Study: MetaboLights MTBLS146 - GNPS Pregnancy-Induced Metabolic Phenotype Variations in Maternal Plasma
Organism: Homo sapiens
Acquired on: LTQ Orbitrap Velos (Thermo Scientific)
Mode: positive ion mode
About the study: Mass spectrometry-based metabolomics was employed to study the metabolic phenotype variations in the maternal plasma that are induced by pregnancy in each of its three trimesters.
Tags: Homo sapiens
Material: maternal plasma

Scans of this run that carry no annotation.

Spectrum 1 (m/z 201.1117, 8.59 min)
dominant (>25%): [183.1156	129.1100	111.1187]
intermediate (5-25%): [171.0489	169.0060	155.0625	147.1060]
minor (<5%): [173.0671]

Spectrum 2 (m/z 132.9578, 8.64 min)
dominant (>25%): [101.0466	88.9757	86.1129]
intermediate (5-25%): [115.0920	105.0678	88.0743]
minor (<5%): [90.0877]

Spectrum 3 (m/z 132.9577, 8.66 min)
dominant (>25%): [101.0171	88.9680]
intermediate (5-25%): [115.0516	105.0551	89.9878	88.0460]

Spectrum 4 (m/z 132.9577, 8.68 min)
dominant (>25%): [101.0368	88.9721]
intermediate (5-25%): [115.0950	105.0798	88.0856]
minor (<5%): [90.0311]

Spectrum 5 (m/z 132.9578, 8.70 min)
dominant (>25%): [101.0813	88.9886]
intermediate (5-25%): [105.0976	90.1255	88.0915]
minor (<5%): [115.0682]

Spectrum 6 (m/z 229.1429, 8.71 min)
dominant (>25%): [211.1608	147.1009	129.1042]
intermediate (5-25%): [197.0609	193.1298	111.0765]
minor (<5%): [199.0714	83.1166]

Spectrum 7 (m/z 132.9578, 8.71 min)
dominant (>25%): [101.0150	89.0139	87.1155]
intermediate (5-25%): [115.0735	105.0726	88.0473]
minor (<5%): [90.1021]

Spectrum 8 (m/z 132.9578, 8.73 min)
dominant (>25%): [101.0205	88.9820	87.1020	86.0954]
intermediate (5-25%): [115.0867	105.0615	88.0181]
minor (<5%): [90.0538]

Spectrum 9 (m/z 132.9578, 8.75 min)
dominant (>25%): [101.0422	88.9839	87.1123]
intermediate (5-25%): [114.9595	105.1054	87.9899]

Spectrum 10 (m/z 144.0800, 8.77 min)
dominant (>25%): [127.1686	126.1611	116.1122	112.0762	101.0843	98.0945]
intermediate (5-25%): [115.0342	114.1117	111.1342	102.1145	99.0591]
minor (<5%): [121.0782	74.0702]

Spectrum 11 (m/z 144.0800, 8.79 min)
dominant (>25%): [127.0866	126.1070	117.0531	116.1085	112.1350]
intermediate (5-25%): [128.1182	111.1515	109.0131	101.0606	71.0865]
minor (<5%): [85.0695]

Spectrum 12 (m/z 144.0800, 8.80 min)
dominant (>25%): [127.0881	117.0497	112.1189	99.0622	98.1267]
intermediate (5-25%): [128.1561	126.0894	115.0873	100.9727]

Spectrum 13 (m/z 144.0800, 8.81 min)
dominant (>25%): [127.0957	117.1360	112.1165]
intermediate (5-25%): [126.1575	102.0791	98.1236]
minor (<5%): [115.0307]

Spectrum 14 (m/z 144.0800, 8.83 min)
dominant (>25%): [126.9547	117.1134]
intermediate (5-25%): [116.1375	115.0278	100.0680]
minor (<5%): [127.8841	113.0510]

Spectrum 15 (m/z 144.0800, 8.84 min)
dominant (>25%): [127.1696]
intermediate (5-25%): [128.1219	99.0957	85.0929]

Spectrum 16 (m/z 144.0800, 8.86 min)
dominant (>25%): [127.1465	112.1403	98.1080]
intermediate (5-25%): [126.1681	117.1578	115.0797	101.1069]
minor (<5%): [116.1356]

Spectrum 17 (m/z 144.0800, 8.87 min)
dominant (>25%): [127.1446	99.1269]
intermediate (5-25%): [128.0832	126.0863]
minor (<5%): [103.1239]

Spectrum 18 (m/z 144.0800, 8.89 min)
dominant (>25%): [127.1283]
intermediate (5-25%): [126.0711	115.0530	112.0311	101.1315	99.1054	84.1187]

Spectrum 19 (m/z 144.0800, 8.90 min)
dominant (>25%): [126.9978	117.0014	112.1231]
intermediate (5-25%): [126.0406	114.0543	113.0507	101.0238	100.0104]
minor (<5%): [115.1299]

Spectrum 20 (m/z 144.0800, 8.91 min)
dominant (>25%): [127.0332	112.1412	98.9890]
intermediate (5-25%): [117.1314	116.1344	115.0011	102.0832	101.0124]
minor (<5%): [126.0919	103.0490]

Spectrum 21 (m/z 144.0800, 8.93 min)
dominant (>25%): [127.0972	117.0933	112.1145]
intermediate (5-25%): [126.1290	109.0633	101.0480	99.0924]

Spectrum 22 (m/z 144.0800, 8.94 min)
dominant (>25%): [127.0712	112.0740]
intermediate (5-25%): [126.1403	117.1279	101.0643	100.1313	98.1278	85.0709	84.0718]
minor (<5%): [118.1482	113.0489	102.0588]

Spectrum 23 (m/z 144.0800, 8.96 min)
dominant (>25%): [127.0455	117.0844	99.1239]
intermediate (5-25%): [126.1181	113.1182	101.0099	98.1190	88.1167]
minor (<5%): [100.0975]

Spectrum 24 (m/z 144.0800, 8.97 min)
dominant (>25%): [127.0149]
intermediate (5-25%): [126.1522	116.1525	102.1237	101.0446	99.1048	98.0487	88.0980]

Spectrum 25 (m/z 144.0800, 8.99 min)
dominant (>25%): [127.1317	99.1210]
intermediate (5-25%): [126.1197	117.1248	111.1327]
minor (<5%): [101.0452]

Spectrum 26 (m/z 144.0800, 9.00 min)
dominant (>25%): [127.0701	99.1043	98.1188]
intermediate (5-25%): [126.0923	116.1395	102.1017	100.9942]
minor (<5%): [115.0889]

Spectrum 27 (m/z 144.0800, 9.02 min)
dominant (>25%): [127.0941	112.0836	98.1058]
intermediate (5-25%): [126.0884	102.0535	101.0593	88.0974	85.0524]

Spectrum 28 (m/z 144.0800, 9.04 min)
dominant (>25%): [127.0423	112.0611	99.1168]
intermediate (5-25%): [126.0527	102.0327	101.0138	98.1213]
minor (<5%): [117.1532]

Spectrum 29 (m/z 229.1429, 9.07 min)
dominant (>25%): [211.1313	147.0619	129.1008]
intermediate (5-25%): [197.0431	193.1089	183.1617	111.0578	83.1023]
minor (<5%): [141.1561]

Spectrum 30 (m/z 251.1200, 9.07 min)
dominant (>25%): [223.0287]
intermediate (5-25%): [233.1288	218.9956	204.9559	190.9105]
minor (<5%): [208.8449	207.0823]

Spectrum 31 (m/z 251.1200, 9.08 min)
dominant (>25%): [223.0545]
intermediate (5-25%): [233.1767	219.0546	209.0657	207.0749	205.0336	191.1683]

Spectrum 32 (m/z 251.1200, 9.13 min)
dominant (>25%): [222.9808]
intermediate (5-25%): [233.0978	218.9641	207.1565	204.9991	191.0630]

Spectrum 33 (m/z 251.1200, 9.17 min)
dominant (>25%): [223.0093]
intermediate (5-25%): [233.1066	219.0177	207.0562	205.0156]
minor (<5%): [209.0098	191.0046]

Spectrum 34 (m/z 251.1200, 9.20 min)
dominant (>25%): [223.0380]
intermediate (5-25%): [233.1338	219.0210	207.0258	205.0273]
minor (<5%): [191.0520]

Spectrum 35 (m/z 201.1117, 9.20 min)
dominant (>25%): [183.0859	129.0931]
intermediate (5-25%): [169.0291	155.0348	147.0837	111.0839]
minor (<5%): [173.1115]

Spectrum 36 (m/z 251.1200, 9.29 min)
dominant (>25%): [223.0027]
intermediate (5-25%): [233.0636	218.9957	204.9570	191.0118]

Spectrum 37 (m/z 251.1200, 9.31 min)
dominant (>25%): [222.9907]
intermediate (5-25%): [233.0560	219.0174	207.0168	204.9897	190.9434]

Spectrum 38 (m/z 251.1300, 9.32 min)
dominant (>25%): [223.0393]
intermediate (5-25%): [233.0923	218.9658	207.0263	204.9991]
minor (<5%): [209.0269	190.9904]

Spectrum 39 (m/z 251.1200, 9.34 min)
dominant (>25%): [223.0012]
intermediate (5-25%): [233.1116	218.9936	207.0025	204.9809]
minor (<5%): [191.0201]

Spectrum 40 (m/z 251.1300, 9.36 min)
dominant (>25%): [223.0032]
intermediate (5-25%): [233.1035	218.9879	204.9678	190.9665]
minor (<5%): [209.0767	207.0482]

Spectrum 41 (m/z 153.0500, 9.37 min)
dominant (>25%): [135.0815	125.0760	121.0849]
intermediate (5-25%): [139.1000	111.1298	109.1152	107.1335]
minor (<5%): [136.1223]

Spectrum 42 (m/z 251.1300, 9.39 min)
dominant (>25%): [223.0176]
intermediate (5-25%): [233.1283	219.0103	205.0197]
minor (<5%): [207.0317	190.9847]

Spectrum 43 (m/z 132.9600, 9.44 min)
dominant (>25%): [100.9818	88.9400]
intermediate (5-25%): [105.0150	87.0531]
minor (<5%): [88.0719]

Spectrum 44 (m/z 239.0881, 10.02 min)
dominant (>25%): [221.1190	207.0560	131.1730]
intermediate (5-25%): [211.0319	197.0461	195.0414	193.1581	183.1005	182.1674	179.1037	88.1103]
minor (<5%): [192.1342]

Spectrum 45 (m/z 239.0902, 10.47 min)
dominant (>25%): [221.0776	193.1226	179.0958]
intermediate (5-25%): [131.1692]

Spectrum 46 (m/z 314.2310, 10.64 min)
dominant (>25%): [255.2372]
intermediate (5-25%): [153.1474	135.1539]

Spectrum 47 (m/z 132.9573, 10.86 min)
dominant (>25%): [105.0667	101.0685	88.9695]
intermediate (5-25%): [88.0817	87.0781]

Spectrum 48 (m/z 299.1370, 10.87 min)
dominant (>25%): [284.1588	271.1865]
intermediate (5-25%): [282.1814	281.2246	272.2032	257.1827	256.1783	255.1848	254.1641	240.1470	239.1565	226.1270	225.1391	212.1150]

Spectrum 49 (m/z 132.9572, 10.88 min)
dominant (>25%): [105.0938	100.9893	88.9409]
intermediate (5-25%): [86.9778]
minor (<5%): [87.9765]

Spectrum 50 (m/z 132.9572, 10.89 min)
dominant (>25%): [105.1130	101.0307	88.9816]
intermediate (5-25%): [87.0899]
minor (<5%): [91.0979	88.0288]

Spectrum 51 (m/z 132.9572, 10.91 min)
dominant (>25%): [105.0616	101.0966	88.9510]
intermediate (5-25%): [88.0619	87.1015]
minor (<5%): [93.1110]

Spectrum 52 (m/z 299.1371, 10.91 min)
dominant (>25%): [284.1999	271.2203]
intermediate (5-25%): [282.1863	281.2130	272.2132	257.2082	256.2191	255.2513	254.2047	240.1906	239.1802	226.1853	225.1424	212.1671]

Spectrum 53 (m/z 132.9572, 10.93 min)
dominant (>25%): [105.1095	101.0248	88.9906]
intermediate (5-25%): [88.0407	87.0935]

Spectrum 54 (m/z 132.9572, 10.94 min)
dominant (>25%): [105.1082	101.0761	88.9559]
intermediate (5-25%): [88.0949	87.0967]

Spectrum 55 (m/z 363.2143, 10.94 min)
dominant (>25%): [345.2419	327.2949	309.2715	267.2304]
intermediate (5-25%): [363.2174	297.2575	291.2790	285.2975	281.2620	279.2510	269.3378	251.2384	249.2079	121.0937]

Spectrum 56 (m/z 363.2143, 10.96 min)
dominant (>25%): [345.3308	327.3108	309.3085	267.2530]
intermediate (5-25%): [299.2843	297.2986	291.2556	285.2171	281.2946	269.2805	251.2375	249.2328	241.2270	121.1052]

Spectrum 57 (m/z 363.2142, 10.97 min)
dominant (>25%): [345.2795	327.2982	309.2856	267.2467]
intermediate (5-25%): [363.2111	297.2662	291.2652	285.2418	281.2435	279.2375	269.2479	251.2168	249.2302	121.1123]

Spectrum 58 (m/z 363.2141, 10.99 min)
dominant (>25%): [345.3245	327.2891	309.2808	267.2569]
intermediate (5-25%): [315.2721	297.2842	291.2406	281.2645	279.2557	269.2707	251.2131	249.2265	241.1942	121.0842]

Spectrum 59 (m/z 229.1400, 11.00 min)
dominant (>25%): [211.1469	147.1033	129.0607]
intermediate (5-25%): [212.2572	201.1465	197.1876	193.1752	187.0518	169.1842	111.1121]
minor (<5%): [214.2675	194.2432	183.1228	173.2198]

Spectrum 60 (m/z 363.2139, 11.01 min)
dominant (>25%): [345.2860	327.2780	309.2465	267.2032]
intermediate (5-25%): [315.2844	300.3743	297.2491	291.2268	285.2486	281.2493	269.2321	249.2036	241.3010	121.0649]
